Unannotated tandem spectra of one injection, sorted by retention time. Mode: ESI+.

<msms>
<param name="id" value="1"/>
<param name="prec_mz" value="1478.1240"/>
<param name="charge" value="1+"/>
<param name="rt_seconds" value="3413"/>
<mass>690.481 692.568 706.501 707.739 716.551 717.739 718.671 732.682 733.594 734.659 744.641 745.582 746.689 748.677 758.839 759.626 760.666 761.530 762.654 771.742 774.678 786.658 787.774 788.802 800.798 928.848 943.675 1419.188</mass>
<rel>3 44 6 3 6 9 100 32 16 10 33 19 7 3 7 4 90 4 3 4 15 35 5 4 7 4 9 7</rel>
</msms>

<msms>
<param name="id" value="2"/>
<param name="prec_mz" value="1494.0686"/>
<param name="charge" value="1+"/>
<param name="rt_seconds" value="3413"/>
<mass>707.607 722.668 732.653 733.574 734.627 735.589 736.688 744.766 746.619 747.672 748.796 749.752 750.612 760.668 761.581 762.631 763.653 774.725 775.738 777.931 787.662 916.775 917.890 944.780 945.746 1436.100 1437.259</mass>
<rel>2 3 17 27 71 82 18 2 8 5 5 14 4 75 100 38 3 5 6 4 2 2 4 14 5 14 5</rel>
</msms>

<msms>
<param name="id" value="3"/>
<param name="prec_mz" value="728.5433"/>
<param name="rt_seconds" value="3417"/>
<mass>95.085 121.100 145.904 146.980 163.146 182.959 184.071 249.924 251.761 266.283 294.000 299.956 337.268 338.272 339.274 363.285 364.288 365.291 366.262 402.725 492.216 523.508 587.534 601.617 604.517 669.476</mass>
<rel>6 4 3 10 4 2 13 3 3 5 3 3 7 8 5 56 100 69 9 3 3 7 8 3 3 23</rel>
</msms>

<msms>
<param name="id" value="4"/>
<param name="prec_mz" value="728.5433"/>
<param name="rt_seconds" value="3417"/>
<mass>310.188 340.294 357.410 365.277 391.434 396.897 426.309 437.250 479.688 489.172 506.547 510.850 534.581 590.585 631.661 669.271 671.811 710.289</mass>
<rel>56 31 38 34 25 15 20 18 18 100 19 40 10 18 63 39 36 49</rel>
</msms>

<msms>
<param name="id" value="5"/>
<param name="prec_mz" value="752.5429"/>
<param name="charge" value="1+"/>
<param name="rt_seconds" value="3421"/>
<mass>184.051 185.095 200.024 285.291 316.972 318.765 364.325 365.146 387.344 388.451 392.220 394.348 519.576 523.295 527.651 531.544 538.291 569.580 579.586 626.535 627.398 628.160 693.607 705.121 708.486 733.584 734.679 742.004</mass>
<rel>3 4 3 8 5 6 14 28 11 12 16 7 2 8 2 5 3 17 6 10 12 4 33 3 10 100 35 10</rel>
</msms>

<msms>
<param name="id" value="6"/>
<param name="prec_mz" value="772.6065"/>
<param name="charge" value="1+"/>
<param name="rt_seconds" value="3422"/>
<mass>184.034 185.036 186.031 386.341 479.806 507.477 603.611 629.632 630.624 631.684 649.587 729.640</mass>
<rel>100 29 10 4 2 2 4 6 2 16 4 33</rel>
</msms>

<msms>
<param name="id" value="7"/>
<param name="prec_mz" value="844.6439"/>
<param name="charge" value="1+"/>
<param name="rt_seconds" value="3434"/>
<mass>183.945 430.494 658.794 703.525 704.199 784.526 785.583 814.273 826.829</mass>
<rel>25 3 4 11 4 11 100 3 17</rel>
</msms>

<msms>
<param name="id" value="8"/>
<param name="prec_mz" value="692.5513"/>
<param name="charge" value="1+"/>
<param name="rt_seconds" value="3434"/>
<mass>215.111 351.181 366.309 569.536 670.334 692.558</mass>
<rel>4 25 5 19 20 100</rel>
</msms>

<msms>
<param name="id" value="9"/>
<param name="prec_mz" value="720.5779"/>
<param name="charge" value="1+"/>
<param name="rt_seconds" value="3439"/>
<mass>184.039 185.144 186.018 259.211 280.321 327.273 333.104 397.202 421.433 434.189 439.233 478.366 479.255 537.556 575.744 597.572 598.562 678.207</mass>
<rel>65 7 11 6 100 4 10 4 5 7 9 14 7 4 10 31 4 3</rel>
</msms>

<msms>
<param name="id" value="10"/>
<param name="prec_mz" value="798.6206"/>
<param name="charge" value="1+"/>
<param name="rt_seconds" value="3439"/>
<mass>184.002 184.957 185.940 414.332 591.673 615.705 739.507 755.417</mass>
<rel>100 29 14 2 2 3 27 19</rel>
</msms>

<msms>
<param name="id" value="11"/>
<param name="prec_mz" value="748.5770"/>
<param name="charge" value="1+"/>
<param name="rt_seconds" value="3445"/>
<mass>183.981 185.013 378.364 386.250 415.070 465.334 481.368 505.423 607.526 625.669 649.667 650.629 705.573</mass>
<rel>100 7 2 5 2 3 3 4 7 12 3 6 40</rel>
</msms>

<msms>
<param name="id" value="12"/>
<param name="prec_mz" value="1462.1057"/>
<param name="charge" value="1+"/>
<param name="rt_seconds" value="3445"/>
<mass>692.723 718.606 732.580 742.562 743.743 744.600 758.714 770.638 901.596 927.581 1403.217</mass>
<rel>3 73 11 2 4 100 14 3 7 6 8</rel>
</msms>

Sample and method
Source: Homo sapiens
Acquired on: LTQ Orbitrap Velos
Material: cultured lung cells, lipid extract
Time: 12 h
Extract: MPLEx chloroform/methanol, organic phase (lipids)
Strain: Calu-3
Treatment: pandemic H1N1 influenza virus (Cal04)
Method: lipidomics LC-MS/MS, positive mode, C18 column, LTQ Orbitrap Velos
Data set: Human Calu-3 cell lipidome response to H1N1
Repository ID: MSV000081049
